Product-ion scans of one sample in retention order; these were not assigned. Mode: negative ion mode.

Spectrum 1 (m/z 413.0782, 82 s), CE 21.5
[367.0707, 5%] / [327.9137, 3%] / [321.0681, 13%] / [265.1477, 100%] / [167.2050, 3%] / [154.8940, 20%] / [138.8991, 4%] / [99.9245, 3%].

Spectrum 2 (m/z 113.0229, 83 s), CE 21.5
[70.2860, 2%] / [68.9942, 100%].

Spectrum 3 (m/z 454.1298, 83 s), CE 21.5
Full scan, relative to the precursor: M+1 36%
[445.2664, 19%] / [409.1295, 100%] / [184.1837, 13%] / [144.9224, 85%] / [115.9191, 40%] / [103.0097, 14%] / [100.9320, 31%] / [99.9244, 83%].

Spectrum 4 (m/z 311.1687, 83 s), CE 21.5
[311.1686, 100%] / [293.2117, 8%] / [275.2020, 3%] / [268.9675, 1%] / [267.1966, 1%] / [265.1481, 2%] / [212.1372, 1%] / [211.1341, 1%] / [201.1123, 4%] / [185.1172, 2%] / [171.1016, 21%] / [139.1117, 3%] / [120.9998, 1%] / [71.0602, 1%] / [71.0559, 2%].

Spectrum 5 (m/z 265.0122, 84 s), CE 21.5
[96.9583, 100%].

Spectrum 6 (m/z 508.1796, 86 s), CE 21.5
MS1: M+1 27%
[438.8783, 1%] / [364.2354, 2%] / [263.8123, 4%] / [147.1564, 1%] / [112.9841, 100%] / [83.0240, 1%] / [69.9436, 3%] / [69.9396, 14%] / [68.9944, 6%].

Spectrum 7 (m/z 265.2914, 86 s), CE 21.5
[96.9583, 58%] / [68.9961, 100%].

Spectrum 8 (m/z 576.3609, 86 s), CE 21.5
[473.8427, 4%] / [392.2661, 4%] / [265.1477, 100%] / [77.9257, 3%] / [56.0242, 3%].

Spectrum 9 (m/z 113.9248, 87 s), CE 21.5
[113.9248, 100%] / [97.9299, 10%] / [69.9976, 25%] / [68.9942, 29%].

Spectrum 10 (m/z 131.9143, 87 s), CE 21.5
[129.6743, 1%] / [116.7257, 1%] / [115.9193, 100%] / [100.9321, 6%] / [99.9242, 27%] / [84.1739, 1%] / [78.2068, 1%] / [70.5132, 11%] / [56.2723, 1%] / [54.4484, 1%] / [50.1017, 1%].

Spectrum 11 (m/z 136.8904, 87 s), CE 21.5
[136.8905, 100%] / [99.0811, 2%] / [93.0328, 4%] / [77.0496, 3%] / [75.9668, 2%] / [69.9251, 15%] / [69.9208, 9%] / [55.9888, 2%].

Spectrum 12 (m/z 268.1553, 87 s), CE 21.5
[257.1446, 87%] / [246.0360, 82%] / [129.1741, 82%] / [98.9546, 100%] / [90.8995, 80%].

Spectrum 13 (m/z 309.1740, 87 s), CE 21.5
[309.1736, 100%] / [295.8901, 3%] / [291.1968, 69%] / [287.7731, 3%] / [265.2169, 9%] / [263.2029, 5%] / [212.8444, 2%] / [209.1172, 10%] / [194.8169, 3%] / [193.1226, 12%] / [171.1017, 19%] / [155.1067, 22%] / [137.0961, 6%] / [125.0955, 3%] / [81.9960, 2%] / [70.9401, 13%] / [58.9926, 2%].

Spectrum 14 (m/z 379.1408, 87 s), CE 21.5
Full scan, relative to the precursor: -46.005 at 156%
[265.1479, 100%] / [176.1469, 9%] / [158.2031, 9%] / [139.1229, 9%] / [71.9448, 8%].

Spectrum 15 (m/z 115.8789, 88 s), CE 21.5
[99.9242, 100%] / [69.8193, 35%].

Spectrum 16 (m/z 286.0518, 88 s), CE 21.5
[286.0498, 11%] / [282.0165, 9%] / [260.0720, 100%] / [257.0479, 9%] / [242.0612, 17%] / [199.8714, 15%] / [116.9270, 27%] / [115.9195, 54%] / [99.9245, 20%] / [61.0360, 8%].

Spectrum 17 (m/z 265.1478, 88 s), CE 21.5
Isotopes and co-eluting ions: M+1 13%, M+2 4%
[265.1477, 100%] / [96.9583, 1%].

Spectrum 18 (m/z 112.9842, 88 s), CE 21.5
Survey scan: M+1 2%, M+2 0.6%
[112.9842, 10%] / [71.0232, 1%] / [68.9942, 100%].

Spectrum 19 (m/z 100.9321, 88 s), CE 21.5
[100.9321, 100%] / [83.9293, 1%] / [74.9095, 1%] / [53.9466, 1%].

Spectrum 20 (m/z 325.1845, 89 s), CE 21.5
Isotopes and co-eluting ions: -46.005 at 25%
[325.1837, 100%] / [291.2041, 2%] / [274.3019, 2%] / [247.7963, 3%] / [153.1513, 2%] / [99.0449, 2%] / [95.0059, 2%] / [88.9100, 2%].

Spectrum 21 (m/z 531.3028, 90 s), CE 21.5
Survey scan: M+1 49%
[342.9268, 4%] / [265.1479, 100%] / [262.2290, 3%] / [223.9110, 3%] / [86.0374, 3%].

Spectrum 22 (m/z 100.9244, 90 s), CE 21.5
[100.9619, 1%] / [100.9321, 100%] / [100.9245, 67%] / [99.9243, 43%].

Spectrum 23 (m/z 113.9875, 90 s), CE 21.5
[113.9875, 16%] / [97.9298, 46%] / [90.8759, 4%] / [69.9975, 75%] / [68.9942, 100%].

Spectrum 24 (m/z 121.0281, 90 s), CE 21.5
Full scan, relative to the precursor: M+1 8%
[121.0280, 100%] / [58.9923, 2%] / [52.9944, 2%].

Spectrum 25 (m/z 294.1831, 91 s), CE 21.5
[294.1824, 100%] / [276.2065, 1%] / [237.1082, 2%] / [201.8584, 1%] / [200.8580, 6%] / [134.8922, 1%] / [79.9566, 1%].

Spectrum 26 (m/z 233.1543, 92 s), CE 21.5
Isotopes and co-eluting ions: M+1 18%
[233.1541, 100%] / [156.4963, 1%] / [136.8338, 1%] / [103.3758, 1%] / [70.6022, 2%] / [70.5982, 5%] / [65.8577, 1%].

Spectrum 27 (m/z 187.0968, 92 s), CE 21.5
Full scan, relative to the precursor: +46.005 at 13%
[187.0966, 100%] / [159.8931, 6%] / [158.8925, 7%] / [142.9275, 11%] / [142.8970, 5%] / [125.0960, 40%] / [116.9268, 6%] / [115.9197, 6%] / [113.9247, 42%] / [100.9327, 5%] / [99.9242, 15%] / [98.9376, 16%] / [97.9299, 11%].

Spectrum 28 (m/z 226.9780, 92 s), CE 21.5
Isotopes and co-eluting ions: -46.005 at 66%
[210.2639, 6%] / [201.9431, 6%] / [152.0374, 5%] / [141.1857, 5%] / [130.0587, 5%] / [112.9842, 100%] / [97.0488, 5%] / [68.9943, 9%] / [53.0296, 5%].

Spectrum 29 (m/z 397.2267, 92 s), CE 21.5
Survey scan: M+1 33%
[397.2262, 100%] / [320.8598, 2%] / [215.9049, 2%] / [95.9943, 2%].

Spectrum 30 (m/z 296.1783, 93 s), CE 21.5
[296.1788, 100%] / [260.8124, 1%] / [200.8578, 5%].

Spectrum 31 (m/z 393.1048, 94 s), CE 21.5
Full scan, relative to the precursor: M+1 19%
[393.1015, 36%] / [313.1486, 11%] / [285.7877, 2%] / [237.8320, 2%] / [180.8895, 100%] / [116.9270, 24%] / [115.9193, 5%] / [106.9222, 2%] / [100.9323, 3%] / [100.9252, 2%] / [99.9242, 2%].

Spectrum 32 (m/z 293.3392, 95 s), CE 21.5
[96.9582, 100%].

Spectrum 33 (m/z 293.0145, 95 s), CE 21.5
[96.9581, 100%].

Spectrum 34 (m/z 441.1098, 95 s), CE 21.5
[396.1542, 4%] / [395.1891, 5%] / [395.1050, 5%] / [349.0989, 11%] / [335.1696, 22%] / [334.1669, 4%] / [293.1792, 100%] / [268.2872, 4%] / [154.8941, 19%] / [124.0923, 3%] / [77.0638, 3%] / [64.0902, 3%].

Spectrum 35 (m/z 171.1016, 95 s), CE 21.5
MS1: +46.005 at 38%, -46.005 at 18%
[171.1016, 100%] / [127.9556, 10%] / [127.0751, 24%] / [115.9192, 19%] / [114.9326, 7%] / [113.9249, 9%] / [103.0298, 6%] / [63.0048, 7%].

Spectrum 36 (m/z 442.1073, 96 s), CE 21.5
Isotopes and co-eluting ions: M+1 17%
[398.1180, 5%] / [380.3443, 2%] / [326.8010, 2%] / [294.1823, 8%] / [293.2134, 4%] / [293.1791, 100%] / [293.1450, 3%] / [290.9940, 2%] / [184.0000, 2%] / [62.0339, 2%].

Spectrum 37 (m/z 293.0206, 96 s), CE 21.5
[96.9593, 100%].

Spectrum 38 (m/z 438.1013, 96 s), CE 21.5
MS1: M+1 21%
[393.1019, 81%] / [293.1794, 77%] / [183.8449, 12%] / [180.8897, 100%] / [180.1502, 13%] / [179.8809, 31%] / [169.9099, 13%] / [145.9305, 15%] / [144.9224, 79%] / [133.9698, 12%] / [116.9275, 34%] / [115.9193, 63%] / [111.1511, 12%] / [100.9323, 37%] / [99.9245, 40%] / [52.9921, 10%].

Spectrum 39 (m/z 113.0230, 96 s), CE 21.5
[69.8115, 2%] / [68.9942, 100%].

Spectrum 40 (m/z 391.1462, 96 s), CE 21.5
[373.1088, 9%] / [311.1537, 8%] / [302.6753, 6%] / [293.1793, 38%] / [243.0692, 9%] / [178.8950, 31%] / [164.8949, 12%] / [141.9550, 6%] / [115.9192, 12%] / [96.9585, 100%].

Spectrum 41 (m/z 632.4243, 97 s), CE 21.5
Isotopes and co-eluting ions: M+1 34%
[548.4623, 5%] / [493.9485, 6%] / [401.4637, 5%] / [293.1793, 100%] / [261.9622, 5%] / [243.2984, 5%] / [215.8060, 5%] / [208.1862, 5%] / [145.9837, 5%] / [87.9113, 4%] / [71.0922, 5%] / [64.0434, 4%].

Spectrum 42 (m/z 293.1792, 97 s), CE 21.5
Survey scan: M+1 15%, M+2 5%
[293.1792, 100%] / [96.9582, 1%].

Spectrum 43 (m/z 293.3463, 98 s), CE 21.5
[96.9582, 100%].

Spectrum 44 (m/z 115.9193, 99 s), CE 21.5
[115.9193, 100%] / [99.9242, 11%] / [70.8841, 2%].

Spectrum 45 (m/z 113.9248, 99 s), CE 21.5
[113.9248, 100%] / [97.9298, 11%] / [96.8928, 1%] / [69.9976, 19%] / [68.9942, 22%].

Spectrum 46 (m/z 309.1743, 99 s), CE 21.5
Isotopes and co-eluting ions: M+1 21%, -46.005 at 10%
[309.1742, 100%] / [291.1943, 2%] / [265.2176, 1%] / [237.9198, 1%] / [171.1015, 2%].

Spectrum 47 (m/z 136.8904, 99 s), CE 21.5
[136.8904, 100%] / [93.0442, 2%] / [93.0331, 8%] / [89.9068, 2%].

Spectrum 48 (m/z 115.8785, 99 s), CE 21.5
[99.9243, 100%] / [69.5122, 11%].

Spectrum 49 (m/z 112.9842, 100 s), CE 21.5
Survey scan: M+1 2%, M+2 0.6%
[112.9842, 9%] / [71.0243, 1%] / [68.9942, 100%].

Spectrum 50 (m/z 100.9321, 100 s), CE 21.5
[100.9321, 100%] / [83.9292, 1%] / [69.9841, 3%] / [69.9798, 1%].

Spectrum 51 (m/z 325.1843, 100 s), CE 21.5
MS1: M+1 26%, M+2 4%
[325.1841, 100%] / [311.2213, 1%] / [278.0922, 1%] / [133.8503, 1%] / [126.8422, 1%].

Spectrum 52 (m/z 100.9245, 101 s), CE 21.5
[101.0229, 1%] / [100.9640, 1%] / [100.9321, 100%] / [100.9245, 71%] / [100.9027, 1%] / [100.8967, 1%] / [99.9242, 48%].

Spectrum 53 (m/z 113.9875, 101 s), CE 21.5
[113.9875, 16%] / [97.9297, 43%] / [69.9975, 71%] / [68.9942, 100%].

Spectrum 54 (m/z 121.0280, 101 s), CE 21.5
[121.0281, 100%] / [97.2696, 3%] / [69.8615, 6%] / [69.8573, 29%] / [57.4978, 2%] / [56.6820, 3%].

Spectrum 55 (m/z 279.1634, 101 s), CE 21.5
[279.1628, 100%] / [202.0282, 3%] / [129.0173, 4%] / [85.0276, 2%] / [71.9415, 2%] / [69.0667, 62%] / [67.8970, 2%].

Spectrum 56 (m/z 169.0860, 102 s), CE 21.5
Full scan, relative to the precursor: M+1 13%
[169.0857, 33%] / [134.8922, 10%] / [125.0957, 100%] / [109.1157, 7%].

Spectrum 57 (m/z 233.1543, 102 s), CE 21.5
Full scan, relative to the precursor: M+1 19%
[233.1542, 100%] / [165.0616, 1%] / [89.9076, 1%] / [83.0484, 1%].

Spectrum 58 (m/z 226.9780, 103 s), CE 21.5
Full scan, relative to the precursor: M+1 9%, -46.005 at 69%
[112.9842, 100%] / [69.9068, 57%] / [68.9941, 9%].

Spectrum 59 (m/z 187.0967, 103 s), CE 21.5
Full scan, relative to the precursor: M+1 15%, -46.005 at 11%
[187.0967, 100%] / [159.8939, 6%] / [158.8921, 7%] / [142.9280, 15%] / [135.1194, 5%] / [125.0959, 40%] / [116.9272, 6%] / [115.9196, 9%] / [114.9331, 7%] / [113.9249, 53%] / [99.9243, 19%] / [98.9376, 25%] / [97.9299, 21%] / [69.9974, 38%] / [69.9932, 16%].

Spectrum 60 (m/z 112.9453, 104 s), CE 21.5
[68.9942, 100%].

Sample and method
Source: Solanum lycopersicum
Instrument: Thermo Q Exactive Plus Orbitrap
Preparation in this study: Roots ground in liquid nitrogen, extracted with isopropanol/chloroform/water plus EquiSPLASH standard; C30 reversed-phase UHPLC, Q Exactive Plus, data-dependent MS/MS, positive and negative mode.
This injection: treatment: control (no waterlogging); extract: isopropanol/chloroform/methanol lipid extraction; method: C30 reversed phase, negative mode; material: roots; strain: Moneymaker
Dataset: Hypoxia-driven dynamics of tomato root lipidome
